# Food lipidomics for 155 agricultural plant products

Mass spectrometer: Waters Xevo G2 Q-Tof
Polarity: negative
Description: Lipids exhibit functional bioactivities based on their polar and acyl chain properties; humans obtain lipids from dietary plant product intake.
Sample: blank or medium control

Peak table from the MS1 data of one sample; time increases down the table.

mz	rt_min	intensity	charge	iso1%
321.902	1.73	3.3e2	-	-
107.026	1.73	1.8e2	-	-
195.813	1.73	1.5e2	-	-
142.881	1.74	4.0e2	-	-
166.911	1.74	1.9e2	-	-
182.959	1.74	1.2e2	-	-
168.888	1.75	4.1e2	-	-
671.463	1.76	2.0e2	-	-
185.864	1.77	1.4e2	-	-
180.921	1.78	4.6e2	-	-
339.202	1.78	3.0e2	-	-
102.949	1.78	2.6e2	-	-
252.996	1.79	3.3e2	-	-
611.335	1.79	1.4e2	-	-
221.840	1.80	3.2e2	-	-
214.878	1.82	2.2e2	-	-
210.893	1.82	1.6e2	-	-
144.882	1.83	5.0e2	-	-
295.041	1.83	1.5e2	-	-
136.866	1.83	3.0e2	-	-
169.874	1.83	2.4e2	-	-
123.058	1.84	2.1e2	-	-
180.925	1.84	4.5e2	-	-
341.047	1.84	3.2e2	-	-
132.868	1.84	3.7e2	-	-
322.715	1.85	3.6e2	-	-
142.877	1.85	2.7e2	-	-
134.039	1.86	1.2e2	-	-
214.883	1.86	2.4e2	-	-
216.880	1.86	1.3e2	-	-
146.939	1.86	1.9e2	-	-
186.858	1.86	1.2e2	-	-
164.836	1.87	3.6e2	-	-
126.878	1.87	2.7e2	-	-
122.895	1.87	1.9e2	-	-
134.863	1.88	4.5e2	-	-
168.888	1.88	4.4e2	-	-
174.959	1.88	1.6e2	-	-
299.002	1.88	2.5e2	-	-
106.040	1.89	2.4e2	-	-
195.812	1.89	4.2e2	-	-
136.053	1.89	3.0e2	-	-
144.884	1.89	2.3e2	-	-
170.880	1.89	2.0e2	-	-
143.863	1.89	3.8e2	-	-
146.938	1.89	2.9e2	-	-
185.867	1.89	2.4e2	-	-
695.467	1.90	1.6e2	-	-
226.898	1.91	2.1e2	-	-
137.011	1.91	1.6e2	-	-
320.713	1.92	4.5e2	-	-
219.846	1.92	3.2e2	-	-
210.950	1.92	4.2e2	-	-
208.895	1.92	1.2e2	-	-
278.740	1.93	1.8e2	-	-
485.287	1.93	1.6e2	-	-
221.839	1.94	2.6e2	-	-
214.879	1.94	3.4e2	-	-
166.905	1.94	1.5e2	-	-
182.836	1.94	2.4e2	-	-
102.948	1.94	2.4e2	-	-
164.837	1.95	2.4e2	-	-
143.867	1.95	4.4e2	-	-
324.713	1.96	2.7e2	-	-
146.967	1.96	1.2e2	-	-
124.046	1.96	1.2e2	-	-
164.833	1.96	2.6e2	-	-
122.893	1.97	1.8e2	-	-
214.873	1.97	1.2e2	-	-
168.885	1.97	4.5e2	-	-
146.875	1.97	2.5e2	-	-
106.041	1.98	1.7e2	-	-
195.908	1.98	2.0e2	-	-
255.824	1.99	2.1e2	-	-
195.813	1.99	2.5e2	-	-
123.052	1.99	2.2e2	-	-
195.904	2.00	2.5e2	-	-
182.919	2.00	2.2e2	-	-
134.864	2.00	4.8e2	-	-
146.940	2.00	4.2e2	-	-
288.762	2.00	1.9e2	-	-
142.883	2.01	3.2e2	-	-
178.978	2.02	1.9e2	-	-
138.025	2.02	1.2e2	-	-
132.868	2.02	3.6e2	-	-
214.884	2.03	3.5e2	-	-
186.853	2.03	2.9e2	-	-
137.008	2.03	2.6e2	-	-
102.949	2.03	2.1e2	-	-
221.841	2.03	2.5e2	-	-
174.961	2.04	1.6e2	-	-
124.054	2.05	1.7e2	-	-
318.718	2.05	3.6e2	-	-
136.862	2.05	3.1e2	-	-
341.049	2.06	2.3e2	-	-
123.056	2.06	1.5e2	-	-
186.858	2.06	1.5e2	-	-
134.867	2.07	2.9e2	-	-
206.969	2.07	1.8e2	-	-
205.924	2.07	1.2e2	-	-
174.949	2.07	3.0e2	-	-
320.716	2.07	2.6e2	-	-
197.806	2.08	2.9e2	-	-
146.938	2.08	1.8e2	-	-
168.887	2.08	4.6e2	-	-
106.042	2.08	2.7e2	-	-
142.882	2.08	1.7e2	-	-
263.891	2.08	1.6e2	-	-
182.923	2.09	3.0e2	-	-
134.865	2.09	2.5e2	-	-
186.854	2.09	1.3e2	-	-
143.868	2.09	3.2e2	-	-
214.880	2.10	3.6e2	-	-
174.954	2.10	1.5e2	-	-
669.460	2.10	1.9e2	-	-
324.716	2.11	2.6e2	-	-
146.935	2.12	1.4e2	-	-
141.868	2.12	4.8e2	-	-
106.043	2.13	1.9e2	-	-
298.996	2.13	1.5e2	-	-
322.718	2.14	3.0e2	-	-
178.972	2.14	1.8e2	-	-
190.925	2.14	1.5e2	-	-
146.938	2.14	3.2e2	-	-
624.395	2.14	2.8e2	-	-
142.884	2.14	2.7e2	-	-
221.838	2.14	2.3e2	-	-
134.036	2.14	1.6e2	-	-
627.364	2.15	4.1e2	-	-
124.049	2.15	1.3e2	-	-
602.350	2.16	4.8e2	-	-
1175.742	2.16	2.6e2	-	-
121.037	2.16	2.0e2	-	-
252.991	2.16	1.5e2	-	-
770.332	2.16	1.2e2	-	-
318.724	2.18	2.5e2	-	-
601.348	2.18	2.1e2	-	-
137.007	2.19	2.3e2	-	-
256.948	2.19	1.3e2	-	-
164.834	2.20	1.9e2	-	-
134.865	2.21	4.0e2	-	-
123.054	2.21	3.5e2	-	-
627.363	2.21	3.5e2	-	-
654.361	2.21	1.6e2	-	-
190.926	2.21	1.3e2	-	-
186.854	2.22	3.2e2	-	-
756.299	2.22	2.4e2	-	-
121.041	2.22	1.7e2	-	-
168.886	2.23	3.6e2	-	-
485.281	2.23	1.4e2	-	-
164.838	2.23	2.0e2	-	-
136.907	2.23	1.3e2	-	-
174.956	2.24	5.0e2	-	-
124.049	2.24	1.4e2	-	-
195.810	2.24	3.2e2	-	-
263.886	2.24	2.4e2	-	-
695.461	2.24	1.6e2	-	-
132.866	2.24	2.1e2	-	-
167.875	2.24	2.0e2	-	-
144.881	2.25	4.5e2	-	-
143.864	2.25	3.4e2	-	-
169.878	2.25	2.4e2	-	-
671.464	2.25	2.2e2	-	-
106.038	2.25	1.8e2	-	-
136.861	2.25	2.6e2	-	-
320.712	2.26	3.8e2	-	-
214.883	2.26	2.2e2	-	-
164.833	2.26	1.8e2	-	-
298.999	2.26	2.1e2	-	-
256.953	2.26	1.4e2	-	-
662.330	2.26	3.3e2	-	-
134.859	2.26	2.4e2	-	-
252.998	2.26	2.3e2	-	-
182.918	2.27	4.0e2	-	-
134.870	2.27	2.7e2	-	-
263.894	2.27	1.2e2	-	-
142.881	2.28	3.9e2	-	-
322.715	2.28	3.8e2	-	-
611.376	2.29	4.9e2	-	-
182.922	2.29	4.5e2	-	-
139.049	2.29	1.4e2	-	-
143.867	2.29	4.7e2	-	-
144.876	2.29	2.6e2	-	-
224.895	2.30	2.4e2	-	-
695.473	2.30	1.8e2	-	-
190.924	2.30	1.8e2	-	-
184.873	2.31	1.3e2	-	-
109.036	2.31	3.4e2	-	-
169.880	2.32	1.7e2	-	-
224.900	2.32	1.2e2	-	-
167.876	2.32	1.7e2	-	-
295.045	2.33	1.3e2	-	-
324.714	2.34	3.1e2	-	-
671.468	2.34	3.1e2	-	-
318.723	2.35	1.4e2	-	-
164.835	2.36	3.8e2	-	-
219.843	2.36	4.9e2	-	-
137.009	2.36	2.8e2	-	-
318.715	2.36	1.4e2	-	-
182.921	2.37	4.0e2	-	-
124.050	2.37	2.2e2	-	-
180.921	2.37	4.5e2	-	-
197.804	2.37	3.4e2	-	-
428.631	2.37	3.0e2	-	-
107.026	2.37	2.2e2	-	-
132.870	2.38	3.6e2	-	-
136.860	2.38	1.3e2	-	-
132.866	2.39	3.9e2	-	-
168.886	2.39	4.0e2	-	-
106.041	2.39	3.2e2	-	-
216.879	2.39	3.0e2	-	-
322.710	2.40	4.3e2	-	-
197.808	2.40	2.9e2	-	-
142.882	2.40	3.2e2	-	-
186.867	2.40	1.5e2	-	-
197.801	2.42	2.8e2	-	-
122.032	2.43	1.5e2	-	-
134.865	2.44	2.6e2	-	-
195.809	2.44	2.5e2	-	-
142.881	2.44	4.6e2	-	-
671.472	2.44	3.2e2	-	-
221.843	2.45	4.3e2	-	-
295.045	2.45	2.4e2	-	-
320.717	2.45	4.9e2	-	-
210.952	2.45	2.4e2	-	-
130.040	2.45	1.5e2	-	-
210.896	2.46	3.1e2	-	-
199.804	2.46	2.0e2	-	-
144.885	2.47	3.1e2	-	-
136.861	2.47	1.7e2	-	-
164.834	2.47	2.0e2	-	-
143.867	2.48	3.3e2	-	-
252.991	2.48	2.1e2	-	-
137.006	2.48	1.4e2	-	-
669.459	2.48	1.3e2	-	-
167.880	2.48	3.1e2	-	-
322.716	2.49	4.0e2	-	-
148.054	2.49	1.7e2	-	-
695.464	2.49	3.4e2	-	-
132.868	2.49	3.0e2	-	-
134.861	2.49	2.7e2	-	-
143.864	2.50	4.7e2	-	-
102.949	2.50	1.1e2	-	-
174.957	2.50	1.5e2	-	-
121.041	2.50	1.3e2	-	-
195.810	2.51	2.4e2	-	-
610.377	2.51	3.2e2	-	-
224.896	2.51	1.5e2	-	-
219.844	2.51	4.5e2	-	-
180.924	2.51	3.7e2	-	-
182.926	2.52	2.8e2	-	-
122.893	2.52	1.7e2	-	-
137.033	2.52	2.7e2	-	-
134.862	2.53	2.5e2	-	-
276.735	2.53	1.8e2	-	-
255.827	2.53	3.1e2	-	-
195.813	2.53	3.5e2	-	-
106.039	2.53	1.9e2	-	-
182.837	2.53	1.8e2	-	-
164.835	2.54	3.6e2	-	-
137.010	2.55	2.7e2	-	-
219.847	2.55	4.9e2	-	-
671.469	2.55	3.5e2	-	-
695.474	2.55	2.7e2	-	-
210.949	2.55	1.9e2	-	-
219.844	2.56	3.4e2	-	-
134.033	2.56	1.5e2	-	-
257.818	2.57	2.0e2	-	-
132.867	2.57	3.8e2	-	-
693.443	2.57	2.5e2	-	-
670.450	2.57	1.2e2	-	-
695.463	2.58	2.5e2	-	-
210.956	2.58	1.3e2	-	-
252.997	2.58	1.3e2	-	-
167.877	2.59	3.0e2	-	-
261.893	2.59	1.5e2	-	-
669.465	2.59	1.4e2	-	-
322.712	2.59	4.0e2	-	-
221.842	2.59	2.9e2	-	-
297.867	2.60	1.7e2	-	-
195.909	2.60	1.6e2	-	-
669.448	2.61	2.1e2	-	-
180.921	2.61	4.3e2	-	-
195.809	2.62	3.7e2	-	-
255.823	2.62	2.9e2	-	-
142.883	2.62	2.3e2	-	-
671.467	2.62	2.1e2	-	-
210.947	2.62	4.7e2	-	-
134.864	2.64	3.6e2	-	-
180.925	2.64	3.6e2	-	-
322.711	2.64	3.2e2	-	-
214.872	2.64	3.1e2	-	-
610.372	2.65	2.3e2	-	-
318.716	2.65	1.6e2	-	-
170.882	2.65	1.3e2	-	-
120.055	2.65	1.2e2	-	-
132.868	2.66	2.1e2	-	-
106.042	2.66	2.0e2	-	-
299.004	2.66	3.4e2	-	-
320.713	2.67	4.6e2	-	-
143.861	2.67	4.8e2	-	-
322.718	2.68	3.0e2	-	-
182.835	2.68	2.9e2	-	-
134.039	2.69	2.3e2	-	-
182.914	2.71	3.4e2	-	-
106.036	2.71	1.7e2	-	-
669.465	2.71	5.0e2	-	-
148.053	2.71	2.4e2	-	-
122.895	2.72	1.9e2	-	-
324.716	2.72	2.8e2	-	-
186.855	2.73	2.7e2	-	-
466.302	2.74	2.5e2	-	-
195.809	2.74	4.0e2	-	-
320.717	2.75	3.9e2	-	-
170.885	2.75	1.7e2	-	-
137.034	2.75	1.6e2	-	-
143.865	2.76	3.6e2	-	-
180.918	2.76	3.7e2	-	-
142.881	2.76	2.0e2	-	-
182.920	2.77	3.5e2	-	-
146.938	2.77	1.9e2	-	-
219.846	2.77	4.6e2	-	-
695.466	2.78	3.9e2	-	-
318.716	2.78	2.6e2	-	-
186.854	2.78	1.9e2	-	-
182.839	2.78	2.1e2	-	-
109.038	2.79	4.6e2	-	-
106.038	2.79	2.3e2	-	-
102.949	2.79	1.3e2	-	-
188.852	2.80	2.3e2	-	-
123.058	2.80	1.8e2	-	-
124.054	2.80	1.3e2	-	-
189.857	2.80	4.7e2	-	-
134.862	2.81	2.6e2	-	-
130.040	2.81	1.4e2	-	-
261.895	2.82	3.3e2	-	-
697.482	2.82	1.9e2	-	-
341.049	2.82	1.7e2	-	-
252.997	2.82	1.7e2	-	-
164.835	2.83	4.3e2	-	-
671.475	2.83	3.4e2	-	-
324.712	2.83	2.7e2	-	-
669.450	2.83	2.0e2	-	-
671.462	2.83	4.3e2	-	-
186.853	2.83	2.1e2	-	-
132.868	2.84	3.3e2	-	-
142.878	2.84	2.4e2	-	-
199.804	2.85	3.6e2	-	-
146.937	2.85	2.8e2	-	-
127.049	2.85	2.0e2	-	-
122.892	2.85	1.2e2	-	-
191.855	2.86	1.8e2	-	-
257.821	2.86	1.8e2	-	-
669.452	2.87	4.1e2	-	-
195.908	2.87	1.4e2	-	-
144.880	2.88	4.3e2	-	-
106.041	2.88	2.6e2	-	-
201.800	2.88	1.2e2	-	-
261.895	2.89	2.7e2	-	-
102.949	2.89	1.8e2	-	-
485.275	2.89	2.5e2	-	-
324.717	2.90	2.1e2	-	-
164.835	2.91	4.8e2	-	-
134.865	2.91	4.2e2	-	-
214.879	2.91	3.6e2	-	-
109.037	2.91	3.2e2	-	-
148.052	2.91	2.0e2	-	-
182.921	2.92	3.6e2	-	-
107.022	2.92	1.4e2	-	-
134.035	2.92	2.8e2	-	-
669.444	2.93	2.9e2	-	-
174.954	2.93	1.3e2	-	-
195.807	2.93	5.0e2	-	-
136.052	2.93	1.7e2	-	-
123.055	2.94	1.8e2	-	-
186.861	2.94	1.4e2	-	-
146.963	2.94	1.8e2	-	-
318.716	2.95	2.2e2	-	-
322.717	2.95	3.8e2	-	-
168.888	2.96	4.0e2	-	-
137.036	2.96	1.1e2	-	-
107.025	2.96	1.8e2	-	-
124.052	2.96	1.4e2	-	-
106.040	2.96	4.7e2	-	-
320.712	2.96	4.0e2	-	-
263.887	2.96	2.1e2	-	-
146.936	2.97	2.0e2	-	-
257.816	2.97	2.5e2	-	-
695.461	2.98	2.3e2	-	-
697.488	2.98	2.1e2	-	-
261.890	2.98	1.8e2	-	-
693.456	2.98	1.5e2	-	-
305.938	2.98	1.1e2	-	-
134.865	2.99	3.8e2	-	-
216.906	2.99	1.9e2	-	-
167.879	2.99	2.8e2	-	-
137.015	2.99	3.5e2	-	-
169.879	3.00	1.8e2	-	-
672.473	3.00	1.2e2	-	-
174.953	3.01	2.7e2	-	-
